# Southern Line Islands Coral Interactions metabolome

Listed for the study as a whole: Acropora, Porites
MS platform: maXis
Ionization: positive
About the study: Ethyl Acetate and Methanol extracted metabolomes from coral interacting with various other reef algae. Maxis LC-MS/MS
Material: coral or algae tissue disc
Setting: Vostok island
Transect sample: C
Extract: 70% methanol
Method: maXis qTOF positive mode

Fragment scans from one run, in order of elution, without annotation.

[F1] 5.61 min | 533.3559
mass/charge: 533.354,519.390,492.175,489.851,474.888,470.936,439.764,417.452,416.883,389.257,380.961,377.921,369.246,363.425,363.171,360.921,355.147,354.937,354.236,305.213,279.138,277.252,277.192,267.193,264.933,263.174,259.121,254.979,241.028,240.170,237.101,224.010,182.965,170.055,142.998,113.079
abundance: 100,12,10,12,10,9,11,9,13,9,11,18,11,12,11,11,10,11,9,11,9,13,9,10,10,10,10,9,12,10,14,12,9,12,12,13

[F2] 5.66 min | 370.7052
mass/charge: 354.948,349.000,344.951,333.942,328.895,325.252,323.137,311.111,300.965,300.040,294.962,289.691,285.983,281.176,278.011,264.008,263.003,262.283,260.928,259.134,253.979,251.836,250.193,237.101,217.128,211.183,203.014,197.052,196.979,182.960,182.016,179.085,171.079,156.056,147.142,117.108
abundance: 51,67,55,55,64,55,52,56,55,53,52,59,52,49,71,56,61,100,61,67,48,55,45,57,57,45,56,77,45,72,68,45,59,60,49,47

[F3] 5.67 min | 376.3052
mass/charge: 376.305,374.320,344.268,332.275,320.253,319.255,318.256,317.222,311.051,305.986,301.277,301.242,300.278,300.242,293.999,278.210,274.255,273.269,272.241,266.995,262.296,260.239,224.985,210.787,202.111,199.100,183.052,178.111,176.130,175.125,136.094,119.103,109.062,106.087,105.015,85.048
abundance: 57,10,19,18,10,18,100,10,10,11,17,31,69,57,11,9,21,9,23,11,9,16,11,10,11,11,12,13,18,10,15,11,9,10,10,9

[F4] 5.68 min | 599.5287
mass/charge: 597.465,589.227,584.512,583.795,583.535,582.493,524.925,495.023,493.192,452.892,439.272,438.262,437.253,430.385,410.152,405.297,400.057,379.242,368.929,366.246,351.246,347.688,337.294,322.218,316.368,305.251,293.177,283.176,282.165,277.089,251.097,232.117,195.132,179.085,116.998,112.069
abundance: 36,33,30,30,45,100,27,40,27,47,31,35,57,33,33,45,45,41,50,32,38,38,38,34,28,29,45,37,53,42,27,27,35,32,38,34

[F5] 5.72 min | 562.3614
mass/charge: 493.366,478.997,476.448,451.201,449.942,437.286,433.175,430.462,420.901,419.025,412.293,410.799,378.364,339.962,336.934,323.279,320.301,320.180,311.152,293.261,293.155,290.130,284.071,283.059,278.983,277.801,273.172,265.044,263.202,245.086,228.085,211.906,203.084,173.154,169.056,97.079
abundance: 19,18,20,22,25,26,19,26,28,19,18,21,20,22,25,22,24,23,18,23,26,25,30,100,20,20,22,60,27,24,23,19,21,23,20,18

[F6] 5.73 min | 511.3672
mass/charge: 509.351,508.620,477.356,435.839,381.243,361.396,358.217,342.901,341.943,338.034,333.283,323.214,318.988,307.975,305.177,303.146,301.932,290.184,289.195,287.151,286.157,261.319,255.070,239.219,229.023,215.096,201.202,201.165,191.018,163.164,163.128,161.162,146.128,132.119,129.089,104.119
abundance: 93,38,35,38,40,35,44,39,34,41,37,40,38,34,34,39,42,37,37,45,57,41,34,40,39,34,37,47,50,41,39,41,39,39,49,100

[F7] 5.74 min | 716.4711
mass/charge: 704.037,700.134,675.061,621.172,554.384,512.893,509.716,455.176,453.231,438.255,437.250,383.181,312.341,295.163,294.318,278.312,277.312,276.310,262.072,261.077,260.284,259.275,241.228,241.110,233.258,226.207,183.140,175.171,175.142,151.171,147.140,138.071,133.118,123.135,119.102,109.049
abundance: 21,21,20,20,20,20,23,26,36,54,60,21,22,20,81,26,48,100,22,42,38,51,23,24,41,21,20,21,21,24,27,21,21,20,22,21

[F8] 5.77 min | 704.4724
mass/charge: 702.513,702.473,685.411,625.001,602.003,515.085,503.362,497.014,496.291,463.895,453.295,438.265,437.262,432.362,408.332,391.192,390.354,354.881,344.242,285.332,285.264,284.329,282.323,265.316,265.141,264.307,262.300,261.083,237.215,188.078,187.179,164.175,163.131,163.086,145.118,112.101
abundance: 19,14,15,15,14,13,14,13,13,13,12,78,100,12,14,13,12,17,13,15,12,15,26,14,14,55,14,16,14,15,17,13,16,28,13,15

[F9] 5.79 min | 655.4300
mass/charge: 653.465,538.963,535.356,481.307,440.282,439.255,438.275,438.248,437.266,428.307,393.072,378.874,376.101,365.146,359.282,356.691,331.267,330.952,325.234,319.167,243.243,241.112,239.212,223.144,215.207,183.092,171.092,166.117,164.089,163.083,161.132,145.067,136.068,129.069,127.056,71.033
abundance: 23,20,22,20,24,20,23,20,100,21,24,20,24,21,20,23,22,26,20,20,22,23,22,20,24,24,21,23,22,24,26,38,27,21,24,21

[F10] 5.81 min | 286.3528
mass/charge: 284.266,270.329,245.964,240.176,234.981,233.821,233.261,232.963,227.287,226.966,226.124,225.003,223.028,216.976,212.947,212.159,210.909,209.117,207.099,205.050,203.145,198.959,185.145,182.971,175.016,174.922,172.138,162.984,157.077,141.094,137.124,131.094,129.096,126.084,107.102,102.104
abundance: 42,41,64,66,56,34,47,39,59,54,78,100,49,51,66,53,71,85,51,68,73,51,42,90,90,56,61,80,71,75,75,98,66,69,81,69

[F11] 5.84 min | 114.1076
mass/charge: 90.958
abundance: 100

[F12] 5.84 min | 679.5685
mass/charge: 679.563,577.875,560.354,547.639,535.572,532.872,456.959,438.265,437.257,353.345,353.318,346.217,344.703,343.201,335.293,327.193,267.168,263.280,262.261,261.252,244.250,243.245,226.978,219.245,201.152,177.193,176.180,173.158,164.094,163.082,161.170,145.065,135.136,135.106,123.136,121.120
abundance: 100,13,12,11,12,10,14,21,55,14,11,20,14,12,11,13,10,10,12,40,11,23,12,10,11,10,11,13,16,22,12,13,10,14,16,11
